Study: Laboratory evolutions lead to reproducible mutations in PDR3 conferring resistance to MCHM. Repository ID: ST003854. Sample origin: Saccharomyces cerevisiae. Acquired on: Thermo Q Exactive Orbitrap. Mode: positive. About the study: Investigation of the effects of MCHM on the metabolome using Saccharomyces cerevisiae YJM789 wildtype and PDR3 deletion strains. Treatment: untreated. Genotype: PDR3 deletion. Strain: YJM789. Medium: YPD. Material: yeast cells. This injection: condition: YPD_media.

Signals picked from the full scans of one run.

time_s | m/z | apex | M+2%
123 | 570.289 | 5.6e5 | -
123 | 231.098 | 4.0e5 | -
123 | 282.118 | 3.4e5 | -
123 | 54.248 | 2.5e5 | -
123 | 243.145 | 2.0e5 | -
123 | 100.076 | 2.0e5 | -
123 | 381.188 | 1.2e5 | -
123 | 519.206 | 1.2e6 | -
123 | 223.075 | 1.0e6 | -
123 | 328.174 | 8.8e5 | -
123 | 298.101 | 8.5e5 | -
123 | 402.199 | 8.3e5 | -
123 | 189.087 | 7.9e5 | -
123 | 677.323 | 7.8e5 | -
123 | 431.214 | 5.7e5 | -
123 | 416.178 | 4.7e5 | -
123 | 416.214 | 3.8e5 | -
123 | 545.257 | 3.5e5 | -
123 | 469.241 | 2.1e5 | -
123 | 419.178 | 2.0e5 | -
123 | 114.517 | 1.8e5 | -
123 | 122.082 | 1.6e5 | -
124 | 519.242 | 2.3e6 | -
124 | 173.056 | 7.9e5 | -
124 | 246.109 | 3.9e5 | -
124 | 287.135 | 2.5e5 | -
124 | 127.051 | 1.8e5 | -
124 | 425.215 | 1.6e5 | -
124 | 90.977 | 1.3e5 | -
124 | 141.091 | 1.1e5 | -
124 | 112.051 | 1.0e5 | -
125 | 318.130 | 2.3e6 | -
125 | 310.114 | 1.8e6 | -
125 | 306.130 | 1.4e6 | -
125 | 234.098 | 1.4e6 | -
125 | 361.172 | 1.3e6 | -
125 | 556.273 | 1.2e6 | -
125 | 347.157 | 7.6e5 | -
125 | 294.112 | 6.8e5 | -
125 | 558.290 | 5.1e5 | -
125 | 245.077 | 4.7e5 | -
125 | 726.379 | 3.6e5 | -
125 | 380.337 | 3.2e5 | -
125 | 113.518 | 3.0e5 | -
125 | 343.173 | 2.9e5 | -
125 | 292.103 | 1.8e5 | -
125 | 337.161 | 1.3e5 | -
125 | 389.167 | 1.3e5 | -
125 | 183.989 | 1.2e5 | -
125 | 448.204 | 1.2e5 | -
126 | 584.305 | 2.3e6 | -
126 | 431.225 | 2.2e6 | -
126 | 388.183 | 2.1e6 | -
126 | 359.156 | 2.0e6 | -
126 | 376.183 | 1.8e6 | -
126 | 501.231 | 8.4e5 | -
126 | 365.113 | 7.6e5 | -
126 | 336.311 | 6.7e5 | -
126 | 592.784 | 6.4e5 | -
126 | 606.286 | 5.7e5 | -
126 | 450.256 | 4.3e5 | -
126 | 364.342 | 3.1e5 | -
126 | 260.053 | 2.7e5 | -
126 | 720.369 | 1.8e5 | -
126 | 134.081 | 1.6e5 | -
126 | 251.186 | 1.3e5 | -
126 | 100.040 | 1.1e5 | -
126 | 185.984 | 1.1e5 | -
127 | 180.087 | 2.3e6 | -
127 | 267.172 | 1.6e6 | -
127 | 447.220 | 1.3e6 | -
127 | 306.094 | 1.0e6 | -
127 | 331.162 | 6.0e5 | -
127 | 642.310 | 5.8e5 | -
127 | 441.738 | 5.4e5 | -
127 | 305.146 | 4.2e5 | -
127 | 550.119 | 3.7e5 | -
127 | 83.052 | 1.4e5 | -
127 | 141.114 | 1.3e5 | -
127 | 83.039 | 1.2e5 | -
127 | 261.131 | 1.2e5 | -
127 | 173.079 | 8.4e4 | -
127 | 487.252 | 1.5e6 | -
127 | 506.192 | 9.7e5 | -
127 | 83.059 | 8.5e5 | -
127 | 249.072 | 7.7e5 | -
127 | 299.172 | 7.7e5 | -
127 | 496.265 | 5.5e5 | -
127 | 333.141 | 5.2e5 | -
127 | 404.178 | 4.9e5 | -
127 | 335.074 | 2.4e5 | -
127 | 387.188 | 2.3e5 | -
128 | 531.242 | 2.3e6 | -
128 | 145.061 | 1.6e6 | -
128 | 315.167 | 1.4e6 | -
128 | 164.075 | 9.5e5 | -
128 | 487.215 | 8.6e5 | -
128 | 278.135 | 4.3e5 | -
128 | 377.167 | 3.8e5 | -
128 | 217.082 | 3.7e5 | -
128 | 193.089 | 3.5e5 | -
128 | 334.125 | 2.6e5 | -
128 | 710.347 | 2.5e5 | -
128 | 561.252 | 2.2e5 | -
128 | 345.141 | 1.9e5 | -
128 | 284.086 | 1.9e5 | -
128 | 83.083 | 1.2e5 | -
128 | 189.980 | 1.0e5 | -
128 | 75.101 | 9.1e4 | -
129 | 712.363 | 2.5e6 | -
129 | 602.279 | 1.9e6 | -
129 | 603.282 | 1.7e6 | -
129 | 164.092 | 1.3e6 | -
129 | 705.321 | 1.2e6 | -
129 | 285.167 | 1.1e6 | -
129 | 400.194 | 1.1e6 | -
129 | 385.170 | 7.8e5 | -
129 | 734.345 | 6.2e5 | -
129 | 358.172 | 6.1e5 | -
129 | 625.263 | 5.9e5 | -
129 | 302.144 | 5.1e5 | -
129 | 697.352 | 4.2e5 | -
129 | 641.326 | 4.1e5 | -
129 | 360.188 | 2.5e5 | -
129 | 373.173 | 2.5e5 | -
129 | 144.102 | 1.5e5 | -
129 | 343.234 | 1.2e5 | -
129 | 219.098 | 1.1e5 | -
129 | 143.082 | 8.4e4 | -
130 | 579.245 | 1.5e6 | -
130 | 315.077 | 6.7e5 | -
130 | 422.250 | 5.6e5 | -
130 | 211.629 | 3.6e5 | -
130 | 476.199 | 2.7e5 | -
130 | 129.055 | 2.6e5 | -
130 | 350.156 | 2.3e5 | -
130 | 629.147 | 1.6e5 | -
130 | 612.074 | 1.4e5 | -
131 | 613.295 | 2.0e6 | -
131 | 266.124 | 1.7e6 | -
131 | 600.781 | 1.5e6 | -
131 | 220.082 | 1.4e6 | 28
131 | 414.199 | 1.4e6 | -
131 | 238.092 | 1.3e6 | -
131 | 187.072 | 1.0e6 | -
131 | 511.252 | 9.4e5 | -
131 | 524.775 | 6.9e5 | -
131 | 268.103 | 6.1e5 | -
131 | 319.125 | 5.8e5 | -
131 | 226.080 | 5.0e5 | -
131 | 344.157 | 4.6e5 | -
131 | 297.117 | 4.0e5 | -
131 | 403.084 | 3.0e5 | -
131 | 460.204 | 1.1e5 | -
131 | 252.109 | 2.4e6 | -
131 | 372.188 | 1.7e6 | -
131 | 257.161 | 1.1e6 | -
131 | 391.146 | 8.6e5 | -
131 | 626.315 | 7.8e5 | -
131 | 313.661 | 5.6e5 | -
131 | 353.157 | 4.9e5 | -
131 | 744.354 | 4.5e5 | -
131 | 507.218 | 4.3e5 | -
131 | 377.131 | 3.8e5 | -
131 | 395.168 | 3.2e5 | -
131 | 250.092 | 2.2e5 | -
131 | 202.071 | 1.1e5 | -
131 | 360.363 | 9.1e4 | -
132 | 526.263 | 2.2e6 | -
132 | 629.290 | 2.0e6 | -
132 | 315.148 | 1.3e6 | -
132 | 429.210 | 1.0e6 | -
132 | 319.162 | 8.9e5 | -
132 | 588.263 | 6.2e5 | -
132 | 650.279 | 5.8e5 | -
132 | 427.722 | 4.4e5 | -
132 | 233.107 | 4.0e5 | -
132 | 226.119 | 3.3e5 | -
132 | 295.114 | 2.8e5 | -
132 | 432.209 | 2.7e5 | -
132 | 83.072 | 2.4e5 | -
132 | 364.136 | 2.2e5 | -
132 | 471.220 | 1.6e5 | -
132 | 384.188 | 1.6e5 | -
133 | 173.056 | 2.0e6 | -
133 | 299.082 | 1.8e6 | -
133 | 486.231 | 1.2e6 | -
133 | 535.237 | 1.0e6 | -
133 | 264.119 | 5.4e5 | -
133 | 613.152 | 5.3e5 | -
133 | 152.057 | 4.2e5 | -
133 | 729.342 | 4.1e5 | -
133 | 274.140 | 2.5e5 | -
133 | 296.098 | 2.4e5 | -
133 | 500.247 | 1.7e5 | -
133 | 59.061 | 8.8e4 | -
133 | 155.107 | 8.2e4 | -
134 | 189.087 | 1.9e6 | -
134 | 504.262 | 1.2e6 | -
134 | 519.205 | 1.2e6 | -
134 | 332.157 | 1.1e6 | -
134 | 378.182 | 1.0e6 | -
134 | 473.236 | 9.0e5 | -
134 | 336.140 | 7.9e5 | -
134 | 456.209 | 7.0e5 | -
134 | 713.347 | 6.5e5 | -
134 | 339.128 | 6.5e5 | -
134 | 501.230 | 4.7e5 | -
134 | 374.167 | 3.1e5 | -
134 | 639.310 | 2.9e5 | -
134 | 560.293 | 2.3e5 | -
134 | 276.181 | 9.2e4 | -
134 | 142.050 | 8.7e4 | -
135 | 578.261 | 2.1e6 | -
135 | 258.156 | 1.9e6 | -
135 | 305.146 | 7.6e5 | -
135 | 594.289 | 6.6e5 | -
135 | 272.124 | 6.3e5 | -
135 | 618.274 | 5.7e5 | -
135 | 697.315 | 5.0e5 | -
135 | 335.064 | 3.1e5 | -
135 | 279.630 | 3.1e5 | -
135 | 210.124 | 3.0e5 | -
135 | 612.299 | 2.8e5 | -
135 | 454.278 | 2.5e5 | -
135 | 391.284 | 2.2e5 | -
135 | 61.048 | 1.6e5 | -
135 | 485.359 | 1.5e5 | -
135 | 117.074 | 8.0e4 | -
135 | 403.232 | 7.5e4 | -
135 | 542.258 | 2.0e6 | -
135 | 388.183 | 1.9e6 | -
135 | 367.136 | 1.5e6 | -
135 | 278.099 | 1.1e6 | -
135 | 492.194 | 1.1e6 | -
135 | 608.779 | 7.5e5 | -
135 | 345.221 | 6.5e5 | -
135 | 503.210 | 6.1e5 | -
135 | 331.162 | 6.0e5 | -
135 | 348.071 | 5.5e5 | -
135 | 260.125 | 4.2e5 | -
135 | 61.042 | 4.1e5 | -
135 | 490.215 | 2.9e5 | -
135 | 309.130 | 2.5e5 | -
135 | 129.582 | 2.3e5 | -
135 | 255.145 | 1.8e5 | -
135 | 329.219 | 1.5e5 | -
135 | 227.643 | 1.4e5 | -
135 | 83.039 | 1.1e5 | -
136 | 261.120 | 2.0e6 | -
136 | 402.199 | 1.7e6 | -
136 | 532.773 | 1.4e6 | -
136 | 486.727 | 4.9e5 | -
136 | 600.262 | 4.2e5 | -
136 | 458.188 | 4.1e5 | -
136 | 349.136 | 3.8e5 | -
136 | 459.220 | 3.8e5 | -
136 | 559.286 | 3.6e5 | -
136 | 415.194 | 3.2e5 | -
136 | 434.152 | 2.7e5 | -
136 | 407.701 | 2.4e5 | -
136 | 322.125 | 1.5e5 | -
136 | 234.178 | 1.3e5 | -
137 | 669.321 | 1.2e6 | -
137 | 521.221 | 1.2e6 | -
137 | 599.279 | 9.6e5 | -
137 | 445.205 | 8.9e5 | -
137 | 259.129 | 7.0e5 | -
137 | 329.194 | 6.3e5 | -
137 | 277.140 | 6.0e5 | -
137 | 523.215 | 3.7e5 | -
137 | 335.165 | 3.3e5 | -
137 | 671.300 | 3.2e5 | -
137 | 596.229 | 3.1e5 | -
137 | 224.113 | 1.4e5 | -
137 | 684.332 | 1.3e5 | -
138 | 220.093 | 2.2e6 | -
138 | 575.287 | 1.1e6 | -
138 | 303.130 | 9.3e5 | -
138 | 454.728 | 8.0e5 | -
138 | 515.222 | 6.0e5 | -
138 | 291.130 | 4.1e5 | -
138 | 530.258 | 3.8e5 | -
138 | 335.156 | 3.7e5 | -
138 | 586.280 | 3.2e5 | -
138 | 572.267 | 2.4e5 | -
138 | 418.194 | 2.3e5 | -
138 | 529.226 | 2.2e5 | -
138 | 338.058 | 1.4e5 | -
138 | 61.048 | 1.4e5 | -
138 | 330.060 | 9.1e4 | -
139 | 295.074 | 1.9e6 | -
139 | 247.104 | 9.0e5 | -
139 | 502.245 | 8.3e5 | -
139 | 305.110 | 7.4e5 | -
139 | 731.853 | 7.0e5 | -
139 | 517.226 | 5.6e5 | -
139 | 251.626 | 4.8e5 | -
139 | 589.142 | 4.4e5 | -
139 | 740.366 | 3.8e5 | -
139 | 742.844 | 3.3e5 | -
139 | 604.258 | 3.0e5 | -
139 | 452.176 | 2.7e5 | -
139 | 587.250 | 2.0e5 | -
139 | 112.051 | 2.0e5 | -
139 | 239.149 | 1.8e5 | -
139 | 364.066 | 1.4e5 | -
139 | 262.173 | 1.4e5 | -
139 | 369.298 | 1.1e5 | -
139 | 300.202 | 8.1e4 | -
139 | 568.273 | 2.4e6 | -
139 | 696.332 | 2.4e6 | -
139 | 348.670 | 2.2e6 | -
139 | 170.066 | 2.1e6 | -
139 | 573.252 | 1.6e6 | -
139 | 213.582 | 1.4e6 | -
139 | 404.178 | 9.9e5 | -
139 | 136.062 | 9.6e5 | -
139 | 194.066 | 8.5e5 | -
139 | 284.640 | 8.2e5 | -
139 | 287.077 | 7.0e5 | -
139 | 392.186 | 3.4e5 | -
139 | 714.342 | 3.4e5 | -
139 | 357.675 | 3.1e5 | -
139 | 655.305 | 2.5e5 | -
139 | 324.060 | 2.2e5 | -
139 | 252.171 | 1.7e5 | -
139 | 206.056 | 1.4e5 | -
140 | 629.290 | 2.2e6 | -
140 | 393.144 | 1.7e6 | -
140 | 211.108 | 7.4e5 | -
140 | 715.832 | 6.4e5 | -
140 | 651.270 | 2.6e5 | -
140 | 274.176 | 2.1e5 | -
140 | 663.257 | 1.5e5 | -
140 | 243.102 | 1.5e5 | -
140 | 90.009 | 1.1e5 | -
140 | 189.980 | 9.0e4 | -
141 | 333.141 | 2.2e6 | -
141 | 687.295 | 1.9e6 | -
141 | 567.284 | 1.4e6 | -
141 | 576.351 | 1.1e6 | -
141 | 305.646 | 1.1e6 | -
141 | 522.187 | 1.1e6 | -
141 | 288.679 | 1.0e6 | -
141 | 689.274 | 6.0e5 | -
141 | 433.167 | 6.0e5 | -
141 | 226.155 | 5.6e5 | -
141 | 490.178 | 5.5e5 | -
141 | 613.295 | 5.2e5 | -
141 | 448.203 | 4.8e5 | -
141 | 632.266 | 3.6e5 | -
141 | 616.258 | 3.2e5 | -
141 | 651.328 | 3.1e5 | -
141 | 497.734 | 3.1e5 | -
141 | 326.052 | 2.8e5 | -
141 | 186.061 | 2.6e5 | -
141 | 240.153 | 2.1e5 | -
141 | 284.438 | 2.0e5 | -
141 | 367.190 | 1.8e5 | -
141 | 230.630 | 1.7e5 | -
141 | 306.601 | 1.2e5 | -
141 | 128.144 | 1.0e5 | -
142 | 560.232 | 5.2e5 | -
142 | 412.144 | 4.4e5 | -
142 | 533.221 | 4.2e5 | -
142 | 387.199 | 3.6e5 | -
142 | 374.167 | 3.5e5 | -
142 | 277.115 | 3.3e5 | -
142 | 602.242 | 3.2e5 | -
142 | 681.320 | 3.0e5 | -
142 | 341.165 | 2.4e5 | -
142 | 400.183 | 2.3e5 | -
142 | 376.146 | 2.3e5 | -
142 | 230.150 | 1.9e5 | -
142 | 143.082 | 1.1e5 | -
142 | 83.052 | 8.7e4 | -
143 | 180.087 | 2.0e6 | -
143 | 640.295 | 1.6e6 | -
143 | 620.253 | 1.1e6 | -
143 | 238.155 | 9.3e5 | -
143 | 652.300 | 8.3e5 | -
143 | 321.141 | 6.2e5 | -
143 | 660.813 | 4.5e5 | -
143 | 464.711 | 3.5e5 | -
143 | 252.663 | 3.1e5 | -
143 | 318.055 | 3.1e5 | -
143 | 249.674 | 2.8e5 | -
143 | 364.239 | 2.2e5 | -
143 | 631.271 | 1.7e5 | -
143 | 259.154 | 1.0e5 | -
143 | 453.720 | 1.5e6 | -
143 | 394.194 | 1.5e6 | -
143 | 399.193 | 1.4e6 | -
143 | 139.575 | 1.2e6 | -
143 | 547.269 | 1.1e6 | -
143 | 319.645 | 9.5e5 | -
143 | 441.702 | 8.0e5 | -
143 | 662.275 | 6.8e5 | -
143 | 115.069 | 6.5e5 | -
